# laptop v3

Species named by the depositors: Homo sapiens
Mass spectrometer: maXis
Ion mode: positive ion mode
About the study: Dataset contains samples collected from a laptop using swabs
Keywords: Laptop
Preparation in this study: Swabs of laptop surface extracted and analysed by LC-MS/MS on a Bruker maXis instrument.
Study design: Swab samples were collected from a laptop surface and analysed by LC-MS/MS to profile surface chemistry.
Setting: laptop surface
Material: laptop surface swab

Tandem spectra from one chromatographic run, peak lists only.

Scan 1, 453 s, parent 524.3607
strong (>30%): 524.361
weak (<5%): 142.937 522.390 521.381 522.320 135.112 464.345 146.107 467.358 518.304 83.965 495.096 249.157 408.346 495.455 483.365 471.194 321.246 510.371 181.114 426.324 107.096 397.124 184.892 273.172

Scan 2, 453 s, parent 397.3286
strong (>30%): 397.328
medium (5-30%): 103.058 61.982 209.891 199.153 181.071 261.150 200.005 221.058 368.200 235.764 379.314 241.248 320.962 132.098 207.134 148.043 190.138 301.228 156.976 188.169 331.166 395.478 244.207 271.862 167.067 329.237
weak (<5%): 308.866

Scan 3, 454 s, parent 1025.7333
strong (>30%): 1025.733
weak (<5%): 259.142 1023.731 158.961 561.401 506.356 355.184 505.341 364.440 1024.091 249.107 249.151 557.376 533.296 665.869 746.089 824.993 309.023 439.760 460.162 529.376 529.445 1023.655 320.865 449.260 459.347 501.330 507.372

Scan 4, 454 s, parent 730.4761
strong (>30%): 730.478 728.499
medium (5-30%): 728.567 727.562 227.133 661.359 647.493 727.492 665.477 363.883 643.438 606.364 491.299 723.065 128.073
weak (<5%): 167.110 213.115 291.262 664.503 728.825 347.187 496.788 349.206 337.106 682.988 693.463 131.051 367.342

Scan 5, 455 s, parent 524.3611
strong (>30%): 524.360
weak (<5%): 142.938 521.371 522.389 142.967 485.359 522.343 276.197 301.180 518.607 213.132 133.099 405.297 441.797 483.340 470.179 249.110 478.381 209.082 320.861 465.388 89.009 144.936 521.447

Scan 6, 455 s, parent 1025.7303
strong (>30%): 1025.732
weak (<5%): 247.061 351.047 1023.541 177.077 1023.697 201.057 519.376 222.823 478.316 430.093 587.353 708.972 371.876 521.281 613.434 620.398 976.326 147.077 264.115 960.084 569.297 200.103 385.192 550.416 660.767 219.181 683.460

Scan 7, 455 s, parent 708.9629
strong (>30%): 708.962 705.382
medium (5-30%): 706.385 705.450 707.383 365.135 706.452 705.499 366.135
weak (<5%): 706.516 423.327 663.576 375.203 563.372 625.719 435.230 251.135 307.150 312.117 557.371 571.292 253.173 533.387 707.013 311.302 356.226 363.286 576.513

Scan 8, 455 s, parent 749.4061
strong (>30%): 749.407 747.519
medium (5-30%): 629.461 630.465 267.110 746.540 441.333 406.350 493.238 280.114 647.443 213.231 295.171
weak (<5%): 158.963 199.100 266.979 288.158 353.159 367.147 506.355 510.343 524.856 366.161 369.231 421.291 425.359 446.289 109.072

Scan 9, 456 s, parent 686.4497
strong (>30%): 686.449
medium (5-30%): 684.466 683.481
weak (<5%): 683.540 621.456 433.218 405.301 683.441 267.119 149.059 416.287 249.151 549.489 193.086 271.210 232.132 237.170 385.236 491.237 507.353 434.289 555.378 604.441 184.129 365.129 349.202 574.720 595.469

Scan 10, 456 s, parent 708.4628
strong (>30%): 708.460 705.381 706.381 705.459
medium (5-30%): 365.136 706.472 704.494 691.464 705.577 337.107 706.524 395.256 553.781 685.448 705.749 494.344 565.410 175.129 257.150 150.819 277.114 281.137 307.166 237.219 469.305 671.428 179.110 183.102

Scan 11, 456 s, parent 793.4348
strong (>30%): 793.434
medium (5-30%): 673.481 791.554 184.072 789.521 221.117 790.551 673.573 789.574 674.505 231.064 333.181 191.085 283.174 328.847 200.078 239.100 285.135 363.287 365.127 372.179 213.162 353.197 561.341 211.085 287.166 353.275 489.343

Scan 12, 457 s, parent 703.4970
strong (>30%): 703.496 158.963
medium (5-30%): 701.486 401.234 585.438 226.950 445.254 561.407 305.127 423.230 365.129 377.238 602.526 671.467 445.676 658.444 567.406 365.318 585.486 688.152 699.962 93.067 122.047 135.123 333.163 375.220 629.072 629.397

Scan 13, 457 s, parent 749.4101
strong (>30%): 749.405
medium (5-30%): 629.458 747.525 630.468 747.466 495.229 679.464 731.485 585.428 439.064 681.404 365.141 746.521 135.005 179.080 267.109 686.966 331.228 496.367 116.037 233.109 495.278 443.688 745.511 165.035 177.127 188.158 332.166

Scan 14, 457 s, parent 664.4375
strong (>30%): 664.438
medium (5-30%): 661.462 662.433
weak (<5%): 661.379 661.339 661.548 662.357 581.400 488.842 660.468 659.644 365.124 181.130 419.246 546.435 96.088 168.019 407.373 293.254 353.229 465.337 627.912 637.519 228.195 255.007 401.263 407.254 447.338

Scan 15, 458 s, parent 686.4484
strong (>30%): 686.450
medium (5-30%): 683.483 684.477 683.429 650.419 358.211
weak (<5%): 449.277 453.201 318.231 391.248 429.281 361.240 621.293 617.401 251.192 253.064 372.225 435.262 116.969 235.089 665.448 458.248 485.318 649.408 265.160 361.198 618.414 683.559

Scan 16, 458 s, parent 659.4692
strong (>30%): 659.470
medium (5-30%): 657.442 657.471 184.890 317.170 415.276 313.147 387.246 247.131 334.198 476.535 656.513 337.116 520.311 119.086 207.097 278.207 274.011 330.237 367.049 348.207 359.228 617.880 249.116 405.249 423.332 601.403 324.842

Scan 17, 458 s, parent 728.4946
strong (>30%): 728.495
medium (5-30%): 725.487 726.558 664.450 726.513 686.437
weak (<5%): 540.294 664.928 726.597 515.392 721.070 692.445 278.197 303.133 725.604 337.123 709.499 293.169 665.479 522.490 532.510 708.668 265.966 335.182 401.264 588.357 712.108 169.103

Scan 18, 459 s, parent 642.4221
strong (>30%): 642.423
medium (5-30%): 317.168
weak (<5%): 640.440 639.418 283.258 639.464 507.371 637.925 365.134 477.314 584.385 333.213 211.097 238.169 330.092 394.090 262.147 361.239 624.442 203.178 272.124 463.241 532.297 146.097 176.004

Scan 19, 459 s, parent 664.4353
strong (>30%): 664.435
medium (5-30%): 661.471 662.452 337.097 507.361
weak (<5%): 662.577 385.266 472.342 621.444 365.131 405.197 206.099 630.424 232.129 153.091 381.264 185.131 405.289 325.272 193.060 351.215 480.362 534.402 661.928 644.935 100.985 371.155 491.355

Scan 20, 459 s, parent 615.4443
strong (>30%): 615.441
medium (5-30%): 613.442 329.249 415.277 361.197 612.416 292.209 481.365 317.168 333.195 190.096 321.243 346.246 205.081 589.722 247.092 595.434 334.190 613.402 320.210 375.150 181.138 315.869 330.272 416.299 165.170 251.195 357.165

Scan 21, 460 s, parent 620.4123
strong (>30%): 620.411
medium (5-30%): 618.407 617.434
weak (<5%): 618.440 415.291 618.485 347.230 306.181 485.397 437.345 617.315 207.097 489.339 319.187 465.351 528.078 496.310 133.084 144.073 507.375 601.438 460.345 616.444 241.116 379.310 618.153 273.057 276.138

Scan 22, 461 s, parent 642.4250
strong (>30%): 642.425
medium (5-30%): 639.454 317.172 640.450 345.243 639.505 167.105 302.130 575.378 365.129 349.221 365.322 347.220 640.521 401.238 524.383 584.395 277.266
weak (<5%): 125.097 495.309 477.321 298.168 415.278 577.359 278.134 291.201 333.170 265.968

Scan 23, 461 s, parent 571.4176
strong (>30%): 571.417
medium (5-30%): 317.167 569.399 568.434 569.441 249.113 318.174 511.369 172.059 507.365 522.850 347.258 568.401 234.200 331.170 153.065 139.112 301.173 293.156 176.097 193.827 233.074 300.118 502.348 267.145 303.161 275.115 344.237

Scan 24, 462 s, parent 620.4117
strong (>30%): 620.410
medium (5-30%): 617.451 618.438 617.410
weak (<5%): 363.256 463.350 161.142 347.176 483.271 281.124 188.002 317.204 202.238 617.911 551.260 611.119 325.219 333.156 168.064 222.121 246.075 281.151 334.173 454.422 584.894 179.107 193.124 307.147

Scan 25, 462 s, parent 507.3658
strong (>30%): 507.367
medium (5-30%): 505.392 251.123 195.100 505.351 205.110 115.056 249.120 239.251 290.235 431.336 348.148 486.279 287.262 169.096 486.871 447.332 175.111 357.256 213.025 365.223 467.340 317.324 463.251 275.122 284.223 313.260 238.913

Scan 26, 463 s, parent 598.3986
strong (>30%): 598.398
weak (<5%): 595.429 596.388 595.489 273.159 562.440 127.161 291.220 226.969 524.261 596.422 149.100 331.250 181.060 203.056 435.297 101.069 487.347 121.104 341.244 595.732 321.233 594.861 297.280 315.125 341.207 95.872 178.113

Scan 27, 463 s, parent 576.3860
strong (>30%): 576.385
medium (5-30%): 574.377 573.395
weak (<5%): 574.407 573.414 507.358 321.191 333.167 515.390 321.182 319.196 538.326 293.131 303.168 509.146 279.243 273.064 573.515 317.172 275.300 419.215 140.959 250.072 265.157 476.445 499.527 110.115 188.155

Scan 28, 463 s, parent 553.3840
strong (>30%): 553.384 551.391
weak (<5%): 267.122 550.378 550.412 415.276 211.092 551.622 195.103 341.307 117.094 145.104 550.622 90.065 487.336 545.502 321.229 545.414 127.084 403.051 173.057 235.132 338.872 522.437 211.996 487.819 361.271 483.261

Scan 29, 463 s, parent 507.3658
strong (>30%): 507.368 505.362
medium (5-30%): 427.993 441.289 384.339 389.278 127.035 313.274 137.095 145.102 460.414 143.087 133.092 310.125 374.435 223.140 419.304 227.124 264.128 325.208 171.103 184.885 238.136 270.307 485.016 216.897 505.187 111.060

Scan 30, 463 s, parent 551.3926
strong (>30%): 551.392 549.388
medium (5-30%): 549.434 267.125 211.093 147.118 389.243 167.100 531.372 429.842 532.387 433.528 545.948 153.094 169.052 261.003 497.334 223.103 300.170 393.300 428.236 149.090 171.099 267.152 505.331 533.402 133.101 272.164

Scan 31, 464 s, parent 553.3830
strong (>30%): 553.383
medium (5-30%): 551.391
weak (<5%): 550.428 415.288 211.095 550.629 149.127 487.389 439.781 539.583 95.883

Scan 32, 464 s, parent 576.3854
strong (>30%): 576.385
medium (5-30%): 573.378 191.027
weak (<5%): 574.405 239.128 319.178 289.095 265.147 249.142 551.047 320.186 339.300 507.509 127.080 299.151 318.154 191.913 317.177 377.280 463.277 505.377 129.983 226.947 259.207 319.222 401.444 443.327 499.144

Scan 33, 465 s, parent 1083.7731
strong (>30%): 1083.772
weak (<5%): 1081.686 573.374 897.474 1010.560 226.955 834.410 1081.754 461.220 574.388 1082.005 275.129 407.262 407.318 225.133 111.978 581.735 111.113 409.315 551.388 574.432 736.846 852.341 1063.508 252.132 398.191 577.386 1016.606

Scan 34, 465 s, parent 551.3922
strong (>30%): 551.390 549.408 549.389
medium (5-30%): 298.346 545.846 520.062 273.172 155.067 159.114 293.139 170.095 515.248 190.017 211.094 524.857 158.963 193.116 219.173 390.971 415.270 486.344 487.450

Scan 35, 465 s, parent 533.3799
strong (>30%): 533.382
medium (5-30%): 531.363 339.289 251.121 531.409 465.372 370.275 226.212 278.151 282.182 195.116 254.075 173.146 269.177 291.167 463.367 136.121 282.282 193.122 279.120 340.295 135.111 259.171 469.362 109.103 249.107 531.836 516.404

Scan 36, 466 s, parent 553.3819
strong (>30%): 553.382
weak (<5%): 551.399 483.375 550.368 551.322 131.083 551.656 551.061

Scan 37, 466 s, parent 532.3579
strong (>30%): 532.357
weak (<5%): 530.383 529.376 465.367 195.096 251.127 278.146 177.064 249.105 305.269 529.404 530.342 339.289 530.232 445.319 195.124 216.133 277.160 192.186 205.147 223.090 313.211 62.093 193.127 217.114 217.210 289.186 452.896

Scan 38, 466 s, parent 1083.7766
strong (>30%): 1083.773
weak (<5%): 1081.681 361.712 519.363 333.250 289.142 522.413 456.683 705.163 615.441 295.243 1080.719 346.243 123.088 158.966 420.758 304.880 711.344 772.012 252.966 336.919 351.167 265.108 318.661 441.300 515.347 173.051 195.088

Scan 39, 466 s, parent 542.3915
strong (>30%): 173.155 317.166 511.342 231.198 429.284 317.205 540.402 347.280 369.017 372.198 197.974 243.148 214.173 475.277 540.548 539.423 267.200 318.181 430.357 397.310 510.329 176.104 369.263 510.083 79.999 234.769 311.216 333.214

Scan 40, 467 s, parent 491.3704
strong (>30%): 235.129 491.365
medium (5-30%): 249.145 236.130 217.114 175.127 98.059 161.099 72.023 263.169 159.117 233.081 191.175 463.345 202.136 454.334 125.064 237.081 81.969 386.298 431.381 149.030 210.897 237.158 93.071 117.072 222.102 216.932

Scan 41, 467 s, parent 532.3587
strong (>30%): 532.359
weak (<5%): 226.955 251.139 259.748 117.106 175.140 196.117 190.972 261.110 504.012 530.351 158.964 255.999 315.234 129.098 144.073 177.119 195.100 236.778 439.339 215.117 277.144 339.290 255.179 275.167 303.150 518.575 521.768

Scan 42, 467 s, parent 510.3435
strong (>30%): 510.346
medium (5-30%): 507.370
weak (<5%): 508.363 467.346 443.312 207.104 508.404 365.017 252.960 399.489 194.115 229.862 309.981 175.145 373.150 365.143 327.305 465.359 214.173 265.218 241.999 453.806 469.348 125.135 313.253 443.353 201.933 301.145

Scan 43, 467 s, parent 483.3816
strong (>30%): 483.380
medium (5-30%): 415.270 441.338 481.369 107.095 346.250 373.254 189.013 346.165 442.366 434.214 481.293 345.170 480.790 343.145 399.271 243.151 369.055 481.330 414.257 174.866 205.175
weak (<5%): 413.266 439.230 315.227 318.984 379.256 431.319

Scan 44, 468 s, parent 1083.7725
strong (>30%): 1083.770
medium (5-30%): 1081.734 158.966 1080.734
weak (<5%): 226.953 227.154 1019.750 489.317 849.712 861.018 169.084 376.920 1081.647 507.388 679.059 903.614 381.272 693.468 361.190 598.943 237.109 215.067 331.180 532.373 234.127 234.949 547.263 591.342

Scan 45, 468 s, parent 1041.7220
strong (>30%): 1041.724
medium (5-30%): 1039.764 226.949 415.277 379.178 533.401 161.038 135.047 495.339 661.386 249.154 1037.751 1038.701 1039.710 111.045 602.428 832.647 224.220 408.193 490.316 490.369 588.574 634.868 839.635 1039.536 319.140 413.266 574.314

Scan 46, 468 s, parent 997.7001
strong (>30%): 997.701
medium (5-30%): 534.375 226.951
weak (<5%): 893.599 995.714 233.107 533.401 521.377 299.213 489.364 175.112 534.407 929.658 505.350 294.966 362.919 508.369 87.104 165.091 995.626 590.974 468.362 477.551 491.354 562.392 961.163 447.268 718.452

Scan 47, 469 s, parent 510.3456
strong (>30%): 510.344
medium (5-30%): 467.350
weak (<5%): 507.386 468.351 467.430 507.372 507.360 469.350 429.302 290.706 233.148 203.175 508.361 132.989 496.066 97.114 231.094 271.227 135.095 139.826 414.845 265.144 313.954 340.249 133.094 163.069

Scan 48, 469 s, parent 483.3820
strong (>30%): 483.375
medium (5-30%): 413.270 481.359 301.147 365.204 333.189 417.334 95.050 292.207 136.089 274.120 323.221 336.861 261.102 481.413 98.892 481.262 272.296 470.297 452.275 414.265 426.267 466.390 471.320 203.093 249.117 346.388 359.266

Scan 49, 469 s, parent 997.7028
strong (>30%): 997.709
medium (5-30%): 467.353 226.950 995.712 531.366 553.381 551.367 717.489 517.392 792.441 445.261 993.697 238.987 369.171 233.068 265.975 309.146 576.300 161.094 530.378 533.381 995.649 377.114 485.314 880.598 115.080 222.159 248.935

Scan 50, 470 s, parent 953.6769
strong (>30%): 953.677
medium (5-30%): 489.359 233.116 429.289 234.117 490.355 191.033 226.955 477.355 572.404 331.145 286.157 491.364 832.500 896.596
weak (<5%): 319.262 573.358 235.163 430.312 208.123 644.428 950.641 543.384 951.643 459.237 483.383 99.040 215.135

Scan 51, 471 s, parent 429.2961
strong (>30%): 429.294
medium (5-30%): 171.108 158.971 148.077 195.155 191.031 149.100 111.081 293.275 173.091 157.865 221.150 159.975 381.347 151.979 94.943 426.810 427.311 195.092 426.300 174.010 405.218
